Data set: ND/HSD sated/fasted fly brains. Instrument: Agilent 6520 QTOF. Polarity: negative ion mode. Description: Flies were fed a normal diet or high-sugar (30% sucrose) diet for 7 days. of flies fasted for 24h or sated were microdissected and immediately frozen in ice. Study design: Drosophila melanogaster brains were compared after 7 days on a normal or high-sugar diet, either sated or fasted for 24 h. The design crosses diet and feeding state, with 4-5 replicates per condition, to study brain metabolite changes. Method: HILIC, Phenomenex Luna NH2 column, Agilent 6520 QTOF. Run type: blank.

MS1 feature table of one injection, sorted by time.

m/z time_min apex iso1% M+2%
225.511 27.82 7.5e2 - -
117.001 27.82 6.6e2 - -
115.077 27.83 7.4e2 - -
759.766 27.83 5.4e2 - -
434.967 27.85 7.1e2 - -
247.049 27.85 7.0e2 - -
168.966 27.85 6.5e2 - -
330.985 27.85 6.3e2 - -
654.748 27.85 5.7e2 - -
735.775 27.85 5.3e2 - -
129.092 27.87 5.6e2 - -
225.515 27.88 7.9e2 - -
459.827 27.88 7.8e2 - -
332.902 27.88 6.9e2 - -
152.931 27.90 1.2e3 - -
400.866 27.90 7.2e2 - -
275.879 27.90 6.7e2 - -
538.804 27.90 5.9e2 - -
209.933 27.93 1.2e3 - -
143.110 27.93 1.0e3 - -
613.785 27.93 9.3e2 - -
193.055 27.93 7.6e2 - -
400.860 27.93 6.4e2 - -
726.779 27.93 5.4e2 - -
690.756 27.95 6.3e2 41 -
492.796 27.95 5.2e2 - -
276.879 27.97 8.9e2 - -
120.037 27.97 6.3e2 - -
997.011 27.97 6.0e2 - -
339.900 27.98 9.2e2 - -
272.882 28.00 8.4e2 - -
233.039 28.00 8.0e2 - -
330.978 28.00 7.0e2 - -
786.751 28.00 5.8e2 - -
614.783 28.02 8.1e2 - -
516.810 28.02 7.5e2 - -
361.190 28.02 6.1e2 - -
236.172 28.02 5.9e2 - -
340.897 28.02 5.5e2 - -
143.108 28.03 1.1e3 - -
654.746 28.03 8.0e2 - -
416.272 28.03 7.1e2 - -
268.155 28.03 6.5e2 - -
597.817 28.03 6.1e2 - -
492.802 28.03 6.0e2 - -
289.912 28.03 5.3e2 - -
691.976 28.05 9.1e2 - -
198.954 28.05 8.9e2 - -
459.831 28.05 7.1e2 - -
290.907 28.05 6.6e2 - -
312.978 28.05 6.2e2 - -
215.019 28.05 5.4e2 - -
330.916 28.07 1.2e3 - -
682.786 28.07 8.8e2 - -
270.929 28.07 8.3e2 - -
983.999 28.07 6.8e2 - -
256.237 28.08 6.9e2 - -
501.837 28.10 1.1e3 - -
417.074 28.12 7.9e2 - -
272.880 28.12 7.7e2 - -
426.075 28.12 6.6e2 - -
247.043 28.12 6.5e2 - -
544.847 28.12 6.5e2 - -
434.099 28.12 6.4e2 - -
397.042 28.12 5.9e2 - -
117.001 28.12 5.9e2 - -
595.779 28.15 1.2e3 - -
276.928 28.15 8.3e2 - -
639.778 28.15 7.7e2 - -
318.148 28.15 6.7e2 - -
538.804 28.15 6.0e2 - -
597.802 28.15 5.2e2 - -
293.172 28.17 6.3e2 - -
683.790 28.17 5.6e2 - -
175.959 28.17 5.3e2 - -
314.904 28.18 1.3e3 - -
374.852 28.18 7.2e2 - -
381.907 28.18 6.2e2 - -
494.952 28.18 5.3e2 - -
358.876 28.20 9.5e2 - -
174.059 28.20 7.5e2 - -
199.171 28.20 7.1e2 - -
551.812 28.20 6.2e2 - -
581.810 28.20 5.9e2 - -
271.882 28.20 5.3e2 - -
209.933 28.22 1.0e3 - -
177.039 28.22 1.0e3 - -
356.994 28.22 8.5e2 - -
726.787 28.22 6.6e2 - -
211.927 28.22 5.6e2 - -
491.797 28.22 5.3e2 - -
537.809 28.23 1.0e3 - -
760.768 28.23 8.1e2 - -
700.795 28.23 6.6e2 - -
196.903 28.25 1.2e3 - -
595.788 28.27 9.8e2 - -
275.882 28.27 6.5e2 - -
708.776 28.27 6.1e2 - -
596.806 28.28 1.2e3 - -
432.832 28.28 6.5e2 - -
